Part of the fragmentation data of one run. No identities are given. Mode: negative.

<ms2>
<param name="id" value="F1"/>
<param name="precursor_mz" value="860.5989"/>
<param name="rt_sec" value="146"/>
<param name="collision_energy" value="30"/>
<x>860.606 828.579 772.516 413.298 464.314 494.367 828.634 364.188 363.253 786.580 494.385 857.870</x>
<intensity>100.0 10.3 7.0 1.5 1.1 1.1 0.9 0.7 0.7 0.7 0.5 0.5</intensity>
</ms2>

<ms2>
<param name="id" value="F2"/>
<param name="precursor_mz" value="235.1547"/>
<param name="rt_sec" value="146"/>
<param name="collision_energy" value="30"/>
<x>118.018 163.049 65.999 90.020 112.040 52.020 89.012</x>
<intensity>100.0 58.8 56.1 54.6 48.7 45.7 32.6</intensity>
</ms2>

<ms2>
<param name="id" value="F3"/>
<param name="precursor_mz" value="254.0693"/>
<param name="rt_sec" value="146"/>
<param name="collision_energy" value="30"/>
<x>180.033 59.014 96.959 61.988 194.048</x>
<intensity>100.0 96.2 76.1 11.1 2.4</intensity>
</ms2>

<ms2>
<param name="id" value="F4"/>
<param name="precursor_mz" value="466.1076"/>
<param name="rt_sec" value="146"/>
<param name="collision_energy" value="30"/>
<x>125.025 395.250 112.038 405.271 89.021 97.029 179.053 196.040 377.248 358.116 140.009 71.015 405.263 358.104 305.099 59.014 78.962 268.261</x>
<intensity>100.0 72.7 49.5 49.1 38.4 36.0 32.6 28.4 23.7 23.1 21.6 17.1 16.4 15.4 14.2 12.5 7.2 6.7</intensity>
</ms2>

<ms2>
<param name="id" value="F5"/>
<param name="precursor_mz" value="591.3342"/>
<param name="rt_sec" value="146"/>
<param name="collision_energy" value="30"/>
<x>478.290 532.299 559.317 514.284 393.232 564.314 393.246 380.164 476.318 564.335 375.227 591.336 537.259 532.340 255.236 94.030</x>
<intensity>100.0 82.9 50.2 33.3 11.9 11.6 8.6 8.5 7.1 6.5 6.3 5.3 5.0 5.0 3.5 2.1</intensity>
</ms2>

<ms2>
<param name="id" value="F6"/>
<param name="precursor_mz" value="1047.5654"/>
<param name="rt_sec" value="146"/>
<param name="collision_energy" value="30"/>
<x>1047.570 987.606 659.360 61.990 87.008 397.133 301.217 327.232 279.070 986.601 673.339</x>
<intensity>100.0 12.1 6.9 4.8 3.7 2.9 2.7 2.3 1.4 1.3 0.5</intensity>
</ms2>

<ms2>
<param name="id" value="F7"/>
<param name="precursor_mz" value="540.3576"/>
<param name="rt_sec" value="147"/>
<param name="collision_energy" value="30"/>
<x>466.325 466.365 224.069</x>
<intensity>100.0 4.1 3.6</intensity>
</ms2>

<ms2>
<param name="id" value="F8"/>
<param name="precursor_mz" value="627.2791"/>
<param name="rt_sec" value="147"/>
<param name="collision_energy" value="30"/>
<x>627.284 327.234 328.243 595.163 466.310 551.179 553.304 551.198 533.161</x>
<intensity>100.0 2.0 1.9 1.6 1.3 1.3 0.9 0.9 0.8</intensity>
</ms2>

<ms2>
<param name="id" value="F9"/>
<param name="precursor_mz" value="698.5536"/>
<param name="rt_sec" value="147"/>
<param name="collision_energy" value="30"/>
<x>495.439 283.258 495.471 211.171 59.014</x>
<intensity>100.0 5.7 2.8 2.4 2.0</intensity>
</ms2>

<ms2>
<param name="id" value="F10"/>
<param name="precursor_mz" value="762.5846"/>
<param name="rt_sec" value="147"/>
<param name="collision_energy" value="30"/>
<x>559.463 688.519 688.436 255.230 303.233</x>
<intensity>100.0 17.5 8.7 7.3 5.8</intensity>
</ms2>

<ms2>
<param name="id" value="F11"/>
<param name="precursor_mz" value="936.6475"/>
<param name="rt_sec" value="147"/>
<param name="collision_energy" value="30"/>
<x>862.612 876.635 774.531 936.655 814.598 846.619 876.610 448.324 774.515 633.468 846.649 700.357 589.400 785.525 682.337 830.600 379.119 774.571</x>
<intensity>100.0 50.4 41.6 36.4 35.6 29.0 18.4 12.5 12.4 7.9 7.7 7.3 5.3 5.0 4.6 4.3 3.5 3.3</intensity>
</ms2>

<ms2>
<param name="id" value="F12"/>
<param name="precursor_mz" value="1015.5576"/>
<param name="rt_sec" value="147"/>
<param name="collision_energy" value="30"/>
<x>699.363 955.541 397.132 681.348 301.217 653.318 415.145 273.184 671.330 681.325 379.122</x>
<intensity>100.0 34.4 30.7 11.0 10.1 9.6 6.1 5.5 4.2 3.4 2.6</intensity>
</ms2>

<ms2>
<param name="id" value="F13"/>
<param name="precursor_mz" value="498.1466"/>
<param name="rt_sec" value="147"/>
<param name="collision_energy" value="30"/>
<x>358.085 425.091 331.086 312.045 385.108 284.270 471.147 337.189 235.071 480.272 312.054 112.039 66.000</x>
<intensity>100.0 81.7 52.1 46.7 34.6 29.7 28.7 24.3 20.2 19.3 15.6 14.0 7.2</intensity>
</ms2>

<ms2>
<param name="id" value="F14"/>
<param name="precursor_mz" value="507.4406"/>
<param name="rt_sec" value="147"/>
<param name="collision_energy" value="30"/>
<x>283.265 507.434 223.167 279.238 241.176 255.231 124.035</x>
<intensity>100.0 52.7 30.9 13.4 10.4 9.6 6.0</intensity>
</ms2>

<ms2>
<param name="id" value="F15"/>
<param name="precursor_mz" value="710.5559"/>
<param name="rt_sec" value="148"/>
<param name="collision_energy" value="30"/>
<x>507.437 283.262 710.547</x>
<intensity>100.0 6.7 6.0</intensity>
</ms2>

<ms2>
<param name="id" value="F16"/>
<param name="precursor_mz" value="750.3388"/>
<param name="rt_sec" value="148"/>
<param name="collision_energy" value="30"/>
<x>555.289 676.505 676.526 303.229 547.458 507.440 676.464 555.326 199.129</x>
<intensity>100.0 22.9 17.7 13.8 8.2 4.5 4.0 3.1 3.1</intensity>
</ms2>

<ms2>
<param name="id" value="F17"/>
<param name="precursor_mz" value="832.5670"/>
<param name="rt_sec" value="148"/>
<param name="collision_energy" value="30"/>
<x>832.573 800.548 744.478 780.594 363.254 782.607 180.045 782.562 436.277 758.589 758.635 325.209 418.268 750.550 413.287 364.193 335.210</x>
<intensity>100.0 15.9 7.0 2.3 1.7 1.5 1.4 1.2 1.2 1.1 1.0 0.9 0.8 0.7 0.7 0.5 0.5</intensity>
</ms2>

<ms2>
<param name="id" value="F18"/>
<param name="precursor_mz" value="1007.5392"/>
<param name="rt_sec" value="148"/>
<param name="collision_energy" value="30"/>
<x>1007.544 301.213 61.990 379.114</x>
<intensity>100.0 2.5 1.4 1.1</intensity>
</ms2>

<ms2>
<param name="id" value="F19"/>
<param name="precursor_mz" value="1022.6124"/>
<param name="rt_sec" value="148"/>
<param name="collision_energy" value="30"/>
<x>61.988 962.584 652.360 962.625 961.600 397.136 660.368 1007.543 634.341 681.335 659.337 398.124</x>
<intensity>100.0 65.9 23.1 15.4 14.0 11.7 11.6 11.5 11.4 9.4 9.3 9.0</intensity>
</ms2>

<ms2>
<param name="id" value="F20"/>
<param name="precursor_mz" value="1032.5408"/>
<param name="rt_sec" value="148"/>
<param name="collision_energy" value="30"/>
<x>970.551 1022.553 1022.581 61.991</x>
<intensity>100.0 85.5 51.3 25.3</intensity>
</ms2>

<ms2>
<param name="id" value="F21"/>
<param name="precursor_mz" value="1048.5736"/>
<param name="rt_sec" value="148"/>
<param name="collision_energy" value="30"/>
<x>1048.578 988.618 61.988 380.127</x>
<intensity>100.0 5.7 2.0 1.2</intensity>
</ms2>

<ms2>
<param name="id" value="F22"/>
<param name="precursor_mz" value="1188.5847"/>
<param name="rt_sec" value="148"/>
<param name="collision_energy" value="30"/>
<x>993.530 993.566 230.025 990.376 180.036 232.028</x>
<intensity>100.0 45.5 23.8 9.7 7.4 2.3</intensity>
</ms2>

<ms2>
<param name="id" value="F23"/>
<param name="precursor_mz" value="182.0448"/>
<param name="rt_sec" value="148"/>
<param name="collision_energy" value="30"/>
<x>98.963 96.957 92.051</x>
<intensity>100.0 49.5 16.1</intensity>
</ms2>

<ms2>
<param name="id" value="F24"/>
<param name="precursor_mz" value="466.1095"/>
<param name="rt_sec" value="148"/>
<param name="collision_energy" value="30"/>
<x>125.025 97.029 112.041 179.053 405.278 119.039 305.075 358.118 89.024 395.256 140.008 305.091 139.046 167.031 161.051 71.015 182.038 400.248</x>
<intensity>100.0 62.6 42.2 33.2 21.4 19.3 18.5 16.8 16.7 14.1 12.6 12.4 10.4 10.3 9.0 9.0 7.2 7.1</intensity>
</ms2>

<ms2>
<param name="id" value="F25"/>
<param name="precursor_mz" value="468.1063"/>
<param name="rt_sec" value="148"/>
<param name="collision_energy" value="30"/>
<x>125.026 466.327 255.232 112.039 97.030 179.056 358.109 256.252 256.233 307.087 305.090 161.047 230.189 59.016 89.025 119.035</x>
<intensity>100.0 89.8 76.4 70.5 65.6 41.7 35.4 33.3 30.0 21.9 21.8 21.1 18.9 9.6 7.8 4.5</intensity>
</ms2>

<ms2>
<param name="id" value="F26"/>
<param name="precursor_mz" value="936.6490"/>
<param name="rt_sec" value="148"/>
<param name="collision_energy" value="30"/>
<x>862.623 774.529 846.630 876.644 876.619 814.599 814.570 398.127 397.132 633.476 678.366 830.601 634.366 846.600 448.316 862.712 859.858 589.429</x>
<intensity>100.0 62.5 44.6 44.3 33.8 26.5 8.8 8.4 7.8 7.1 6.6 6.5 6.4 5.7 5.1 4.1 4.1 4.1</intensity>
</ms2>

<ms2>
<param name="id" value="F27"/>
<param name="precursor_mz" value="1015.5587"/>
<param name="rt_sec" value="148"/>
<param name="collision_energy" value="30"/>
<x>699.361 955.548 397.130 681.348 653.308 301.216 415.144 379.124 671.333</x>
<intensity>100.0 29.5 28.5 11.3 11.3 9.4 5.0 2.9 2.2</intensity>
</ms2>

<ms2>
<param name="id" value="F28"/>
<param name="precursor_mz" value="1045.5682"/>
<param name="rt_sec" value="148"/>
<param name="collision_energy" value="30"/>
<x>1045.569 985.595 957.557 707.354 657.341 681.352 397.135 1042.232 699.354 673.332 655.337 675.356 327.227 379.120 656.342 301.212 957.510 398.128</x>
<intensity>100.0 5.2 3.3 2.8 2.0 1.9 1.5 1.3 1.2 1.2 1.1 1.1 0.7 0.7 0.7 0.6 0.6 0.6</intensity>
</ms2>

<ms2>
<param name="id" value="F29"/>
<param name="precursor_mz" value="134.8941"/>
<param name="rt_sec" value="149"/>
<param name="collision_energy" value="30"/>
<x>99.928 134.896</x>
<intensity>100.0 83.0</intensity>
</ms2>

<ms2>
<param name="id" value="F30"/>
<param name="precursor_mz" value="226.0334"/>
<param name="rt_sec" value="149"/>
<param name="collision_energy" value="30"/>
<x>94.062</x>
<intensity>100.0</intensity>
</ms2>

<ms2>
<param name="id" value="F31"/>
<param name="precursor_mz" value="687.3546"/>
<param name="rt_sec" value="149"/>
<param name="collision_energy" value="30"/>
<x>651.380 624.371 687.347 439.267 651.486 627.214 401.237 508.463 624.422</x>
<intensity>100.0 51.2 13.4 7.3 3.0 2.9 2.9 2.6 2.2</intensity>
</ms2>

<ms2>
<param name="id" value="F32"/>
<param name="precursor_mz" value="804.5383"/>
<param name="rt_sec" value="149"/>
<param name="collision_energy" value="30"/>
<x>804.541 730.579 754.572 716.443 772.514 752.551 601.492 752.578 335.230 683.538 303.234 305.235 772.469 418.268 255.153 436.274 436.291</x>
<intensity>100.0 24.8 23.8 14.1 14.0 11.0 4.9 4.1 3.2 2.6 2.6 2.2 2.1 2.1 2.0 1.6 0.8</intensity>
</ms2>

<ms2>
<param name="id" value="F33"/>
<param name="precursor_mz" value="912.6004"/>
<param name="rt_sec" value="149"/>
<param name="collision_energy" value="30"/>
<x>862.617 912.607 828.625 860.579 828.589 860.642 804.539 830.600 743.535 862.559 754.582 730.564</x>
<intensity>100.0 36.5 16.8 7.8 6.7 5.9 5.7 5.3 4.5 2.9 2.7 2.7</intensity>
</ms2>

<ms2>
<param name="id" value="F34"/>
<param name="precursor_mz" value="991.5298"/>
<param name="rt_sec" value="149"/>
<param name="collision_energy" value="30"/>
<x>991.524 931.545 655.333 673.343 275.200 397.132 379.123 699.360 681.344 965.519</x>
<intensity>100.0 13.6 9.4 5.1 3.4 3.3 2.2 1.5 0.5 0.5</intensity>
</ms2>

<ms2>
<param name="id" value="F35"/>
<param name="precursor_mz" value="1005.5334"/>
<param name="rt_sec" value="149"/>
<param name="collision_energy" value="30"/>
<x>1005.533 993.539</x>
<intensity>100.0 93.2</intensity>
</ms2>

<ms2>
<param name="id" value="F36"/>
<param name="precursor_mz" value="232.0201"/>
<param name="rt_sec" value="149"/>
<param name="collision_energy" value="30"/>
<x>96.961 180.030 182.027 98.958 180.051</x>
<intensity>100.0 92.8 50.2 16.8 13.6</intensity>
</ms2>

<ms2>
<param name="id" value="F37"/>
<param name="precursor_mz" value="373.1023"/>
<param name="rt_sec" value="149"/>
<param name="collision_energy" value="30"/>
<x>319.083 166.015 59.015 212.060 246.054 346.092 112.044 337.115 147.042 120.009 46.996 233.047 112.035 293.100</x>
<intensity>100.0 96.2 33.9 29.6 26.6 25.2 19.8 18.7 16.5 11.2 9.3 7.8 7.2 5.8</intensity>
</ms2>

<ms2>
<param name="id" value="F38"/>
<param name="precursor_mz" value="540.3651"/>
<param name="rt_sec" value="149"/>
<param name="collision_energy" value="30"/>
<x>466.331 504.337</x>
<intensity>100.0 2.0</intensity>
</ms2>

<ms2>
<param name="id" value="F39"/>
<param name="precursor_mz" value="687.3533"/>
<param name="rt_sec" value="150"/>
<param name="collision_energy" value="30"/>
<x>651.380 624.372 687.362 466.280 439.268 633.381 383.260</x>
<intensity>100.0 40.6 10.3 4.6 3.4 2.2 2.2</intensity>
</ms2>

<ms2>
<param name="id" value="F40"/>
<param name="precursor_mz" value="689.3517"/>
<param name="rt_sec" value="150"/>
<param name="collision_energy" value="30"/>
<x>651.381 624.369 626.381 687.333 653.380 653.399 689.343 689.358 403.162 629.217 624.345 466.286 624.409 626.353</x>
<intensity>100.0 41.1 35.0 19.4 18.9 15.8 13.0 8.6 6.6 6.2 6.2 5.3 4.1 2.1</intensity>
</ms2>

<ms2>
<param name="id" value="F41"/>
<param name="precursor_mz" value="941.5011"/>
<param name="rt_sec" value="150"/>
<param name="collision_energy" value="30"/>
<x>941.505 676.186 905.546 629.327 397.141 746.478 736.221</x>
<intensity>100.0 2.1 1.9 1.0 1.0 0.8 0.5</intensity>
</ms2>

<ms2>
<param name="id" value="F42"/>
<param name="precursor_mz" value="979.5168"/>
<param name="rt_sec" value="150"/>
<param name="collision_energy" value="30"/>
<x>979.522 932.553 943.553 976.406 287.207 275.203 941.500 919.556 673.315 276.199 397.129 945.618</x>
<intensity>100.0 4.0 2.2 1.4 1.2 1.1 1.1 1.1 0.9 0.9 0.9 0.8</intensity>
</ms2>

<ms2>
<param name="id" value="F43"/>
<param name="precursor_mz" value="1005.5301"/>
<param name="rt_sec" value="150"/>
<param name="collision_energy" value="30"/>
<x>1005.536 993.536</x>
<intensity>100.0 94.3</intensity>
</ms2>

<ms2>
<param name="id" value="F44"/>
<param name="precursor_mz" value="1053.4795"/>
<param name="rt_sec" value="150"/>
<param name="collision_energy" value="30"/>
<x>1017.514 1005.524 1005.556 94.922 1053.489 92.928 1015.509 1015.495 1017.548 1015.479</x>
<intensity>100.0 66.3 54.4 45.9 29.1 28.1 23.8 19.0 14.3 14.3</intensity>
</ms2>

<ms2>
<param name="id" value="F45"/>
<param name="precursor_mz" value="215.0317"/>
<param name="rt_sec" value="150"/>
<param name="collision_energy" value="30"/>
<x>59.016 57.034 107.045</x>
<intensity>100.0 46.3 15.8</intensity>
</ms2>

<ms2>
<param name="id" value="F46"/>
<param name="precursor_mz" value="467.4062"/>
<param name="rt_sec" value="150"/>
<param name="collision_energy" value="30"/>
<x>255.232 211.171 467.410 229.183 125.022 97.029</x>
<intensity>100.0 27.7 27.5 15.1 5.1 4.5</intensity>
</ms2>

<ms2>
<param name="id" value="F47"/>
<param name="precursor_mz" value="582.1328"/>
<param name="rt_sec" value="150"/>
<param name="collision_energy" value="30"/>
<x>508.339 283.262 124.040 173.004 408.111 511.131 408.134 156.069 495.150 158.032 224.066 283.293 283.082 129.013 249.080 57.976 101.016</x>
<intensity>100.0 43.8 30.3 14.8 14.3 13.4 11.9 11.1 10.5 10.4 8.9 6.0 6.0 5.4 2.8 2.7 2.4</intensity>
</ms2>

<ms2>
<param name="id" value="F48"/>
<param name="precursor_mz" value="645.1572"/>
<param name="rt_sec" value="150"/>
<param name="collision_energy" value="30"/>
<x>645.157 533.167 531.164 607.182 609.180 563.194 565.193 505.183 507.191 609.207 503.167 549.156 537.212 532.176 535.202 531.469 505.163 618.427</x>
<intensity>100.0 51.4 50.0 27.1 18.8 7.2 4.8 4.0 3.1 3.0 2.9 2.8 2.0 2.0 1.7 1.7 1.6 1.1</intensity>
</ms2>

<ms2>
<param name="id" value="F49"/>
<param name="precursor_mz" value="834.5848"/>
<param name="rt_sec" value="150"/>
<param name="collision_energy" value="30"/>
<x>834.588 802.565 746.499 784.610 760.478 784.559 645.133 802.499 533.157 335.227 325.208 438.301 802.589 645.159 802.530 420.284</x>
<intensity>100.0 21.6 18.7 11.8 10.2 8.9 8.0 6.7 4.9 3.9 3.8 3.3 3.0 2.7 1.5 1.1</intensity>
</ms2>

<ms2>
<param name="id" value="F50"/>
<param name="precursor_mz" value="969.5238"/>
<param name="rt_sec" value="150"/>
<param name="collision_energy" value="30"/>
<x>969.526 909.565</x>
<intensity>100.0 0.7</intensity>
</ms2>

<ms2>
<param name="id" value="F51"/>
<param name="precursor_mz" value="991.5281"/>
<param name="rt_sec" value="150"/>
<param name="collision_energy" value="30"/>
<x>991.522 931.542 655.334 673.337 397.133 275.199 699.356 969.524 379.124</x>
<intensity>100.0 7.5 5.8 2.9 2.7 2.3 1.6 1.5 1.4</intensity>
</ms2>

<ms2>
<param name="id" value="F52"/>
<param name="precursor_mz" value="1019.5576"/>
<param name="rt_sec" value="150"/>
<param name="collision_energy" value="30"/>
<x>1019.553 959.566 991.521 657.343 681.353 397.134 301.213 683.352 379.122 656.337 991.556 699.358 275.199 302.217 675.347 682.353 398.137 983.580</x>
<intensity>100.0 12.4 3.2 2.3 2.1 1.6 1.4 1.2 1.2 1.2 1.2 1.1 0.9 0.8 0.8 0.8 0.8 0.7</intensity>
</ms2>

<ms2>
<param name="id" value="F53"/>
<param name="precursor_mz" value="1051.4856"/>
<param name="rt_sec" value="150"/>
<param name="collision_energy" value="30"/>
<x>1019.552 92.928 1015.489 959.584 1019.616 1019.479 993.534 656.313 959.562 94.927 700.376 699.352 1051.490 1016.278 1016.314</x>
<intensity>100.0 49.8 42.0 11.0 9.7 6.5 6.4 5.2 4.7 4.2 4.0 4.0 3.3 3.2 3.2</intensity>
</ms2>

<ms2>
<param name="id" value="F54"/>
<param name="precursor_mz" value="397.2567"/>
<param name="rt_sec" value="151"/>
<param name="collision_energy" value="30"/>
<x>229.016 183.104 59.013 101.026 235.084 89.025 181.082 119.035 205.060 234.089 95.049 175.026</x>
<intensity>100.0 51.1 50.8 47.4 43.4 40.1 38.1 30.9 27.0 14.4 13.8 12.5</intensity>
</ms2>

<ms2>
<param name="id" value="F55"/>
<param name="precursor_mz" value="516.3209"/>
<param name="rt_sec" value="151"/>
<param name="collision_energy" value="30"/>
<x>466.329 148.006 230.072 120.012 213.045</x>
<intensity>100.0 19.8 4.4 3.7 2.4</intensity>
</ms2>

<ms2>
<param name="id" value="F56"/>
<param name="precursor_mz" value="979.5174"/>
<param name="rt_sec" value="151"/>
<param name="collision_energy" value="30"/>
<x>979.524 967.525 655.340</x>
<intensity>100.0 84.5 1.8</intensity>
</ms2>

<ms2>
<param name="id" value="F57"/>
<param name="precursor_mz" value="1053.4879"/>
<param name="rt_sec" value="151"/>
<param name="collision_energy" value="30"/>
<x>1017.493 92.927 94.924 979.513 1015.463 1015.517 96.918</x>
<intensity>100.0 68.8 60.9 35.7 18.2 12.1 2.8</intensity>
</ms2>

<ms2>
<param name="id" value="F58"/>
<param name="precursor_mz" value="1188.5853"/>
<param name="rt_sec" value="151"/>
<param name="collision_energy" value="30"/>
<x>993.530 993.557 230.024 180.030 992.542</x>
<intensity>100.0 30.0 27.3 7.8 4.3</intensity>
</ms2>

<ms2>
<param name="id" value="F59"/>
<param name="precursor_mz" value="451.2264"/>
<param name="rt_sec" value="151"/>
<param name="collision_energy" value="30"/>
<x>59.015 290.201 135.054</x>
<intensity>100.0 10.0 8.5</intensity>
</ms2>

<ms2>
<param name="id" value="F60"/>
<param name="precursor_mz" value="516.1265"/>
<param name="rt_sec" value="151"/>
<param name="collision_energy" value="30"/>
<x>466.329 148.005 466.365 230.067 187.057</x>
<intensity>100.0 34.9 4.2 4.0 3.1</intensity>
</ms2>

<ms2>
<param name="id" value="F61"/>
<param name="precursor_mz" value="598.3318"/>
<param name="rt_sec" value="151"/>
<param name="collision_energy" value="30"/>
<x>327.230 546.343 283.239 329.241 218.103 73.029 548.340</x>
<intensity>100.0 83.7 25.5 18.3 12.7 2.6 2.4</intensity>
</ms2>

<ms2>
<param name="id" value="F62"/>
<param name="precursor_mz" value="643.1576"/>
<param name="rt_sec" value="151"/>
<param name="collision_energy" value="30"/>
<x>531.166 643.160 607.183 563.190 503.169 535.190</x>
<intensity>100.0 83.8 55.9 9.3 3.8 2.2</intensity>
</ms2>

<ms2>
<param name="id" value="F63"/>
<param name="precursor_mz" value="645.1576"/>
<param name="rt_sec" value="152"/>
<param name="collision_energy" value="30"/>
<x>645.160 531.168 533.164 607.184 609.183 563.200 565.202 643.164 505.171 503.167 563.174 575.156 577.159 549.157 537.188 532.155</x>
<intensity>100.0 52.8 44.7 33.0 27.1 6.9 3.7 2.2 2.1 1.8 1.4 1.2 1.1 1.1 1.1 1.1</intensity>
</ms2>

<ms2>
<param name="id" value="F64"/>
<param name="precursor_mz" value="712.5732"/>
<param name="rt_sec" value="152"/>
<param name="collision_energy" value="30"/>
<x>509.449 645.173 533.173 662.464 609.176 662.442 607.179 531.162 255.223 509.520 59.014</x>
<intensity>100.0 16.9 10.3 9.5 9.1 8.6 7.3 6.8 3.5 3.3 2.3</intensity>
</ms2>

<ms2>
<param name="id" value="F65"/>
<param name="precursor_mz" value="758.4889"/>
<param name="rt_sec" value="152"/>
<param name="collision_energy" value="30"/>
<x>758.497 267.199 311.175 740.474 708.488 293.177 623.168</x>
<intensity>100.0 1.9 1.6 0.9 0.9 0.8 0.6</intensity>
</ms2>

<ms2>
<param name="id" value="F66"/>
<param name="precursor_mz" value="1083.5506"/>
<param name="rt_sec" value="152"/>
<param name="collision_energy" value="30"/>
<x>124.991 146.869 122.975 124.969 148.859</x>
<intensity>100.0 10.9 7.8 5.6 3.7</intensity>
</ms2>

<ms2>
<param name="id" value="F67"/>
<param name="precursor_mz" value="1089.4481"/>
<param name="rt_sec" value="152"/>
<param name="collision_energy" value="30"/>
<x>1089.449 481.257 1086.017 1015.497 130.889 1051.469 481.230</x>
<intensity>100.0 5.1 3.5 2.9 2.5 1.7 0.8</intensity>
</ms2>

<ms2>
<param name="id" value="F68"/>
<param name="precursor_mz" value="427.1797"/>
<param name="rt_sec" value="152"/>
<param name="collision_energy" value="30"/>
<x>59.014</x>
<intensity>100.0</intensity>
</ms2>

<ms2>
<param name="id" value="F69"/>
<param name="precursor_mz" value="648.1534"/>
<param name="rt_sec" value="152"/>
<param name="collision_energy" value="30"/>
<x>534.164 610.184 610.205 610.151 648.150 536.167 612.199 467.398 134.018 534.206</x>
<intensity>100.0 68.0 54.4 38.5 35.1 34.0 31.8 23.8 10.6 10.6</intensity>
</ms2>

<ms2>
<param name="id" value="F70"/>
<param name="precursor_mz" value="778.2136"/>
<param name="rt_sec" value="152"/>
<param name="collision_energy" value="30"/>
<x>643.162 607.179 742.240 732.224 666.222 531.154 742.318</x>
<intensity>100.0 10.0 5.0 3.7 3.6 2.3 2.1</intensity>
</ms2>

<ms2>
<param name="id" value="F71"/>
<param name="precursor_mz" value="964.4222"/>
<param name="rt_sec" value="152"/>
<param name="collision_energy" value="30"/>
<x>931.555 904.466</x>
<intensity>100.0 39.4</intensity>
</ms2>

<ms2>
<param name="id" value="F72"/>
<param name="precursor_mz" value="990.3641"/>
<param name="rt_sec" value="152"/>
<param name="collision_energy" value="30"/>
<x>674.345 397.136 930.545 673.348 930.515 654.316 656.324 398.117 379.111 673.319 275.203 929.524 699.342 301.208 653.297 415.123 276.199 273.185</x>
<intensity>100.0 35.8 34.5 31.1 24.4 23.8 16.2 14.6 13.6 9.5 8.8 8.1 7.0 6.9 6.8 6.8 5.5 5.5</intensity>
</ms2>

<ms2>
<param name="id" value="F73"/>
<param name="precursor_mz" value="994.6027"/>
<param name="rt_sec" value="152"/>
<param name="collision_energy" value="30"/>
<x>958.562</x>
<intensity>100.0</intensity>
</ms2>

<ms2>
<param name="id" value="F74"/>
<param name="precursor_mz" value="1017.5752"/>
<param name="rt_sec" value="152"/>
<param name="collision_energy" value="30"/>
<x>957.558 681.349 994.551 655.332 301.217 699.359 397.132 379.122 275.200 673.341 415.143</x>
<intensity>100.0 45.7 42.9 40.6 26.7 26.2 24.8 18.6 16.1 15.9 2.2</intensity>
</ms2>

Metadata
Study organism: Galaxea fascicularis, Clavularia inflata
Instrument: ABI Sciex 6600 TripleTOF
Study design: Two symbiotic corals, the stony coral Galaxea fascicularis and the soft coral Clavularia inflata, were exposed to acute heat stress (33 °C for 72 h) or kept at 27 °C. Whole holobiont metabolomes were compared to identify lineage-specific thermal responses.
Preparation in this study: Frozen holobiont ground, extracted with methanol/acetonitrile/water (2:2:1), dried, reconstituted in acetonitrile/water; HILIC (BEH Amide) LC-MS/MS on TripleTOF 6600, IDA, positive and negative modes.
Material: whole coral holobiont
Time: 72 h
Method: HILIC, negative mode
Treatment: heat stress (33 °C)
Data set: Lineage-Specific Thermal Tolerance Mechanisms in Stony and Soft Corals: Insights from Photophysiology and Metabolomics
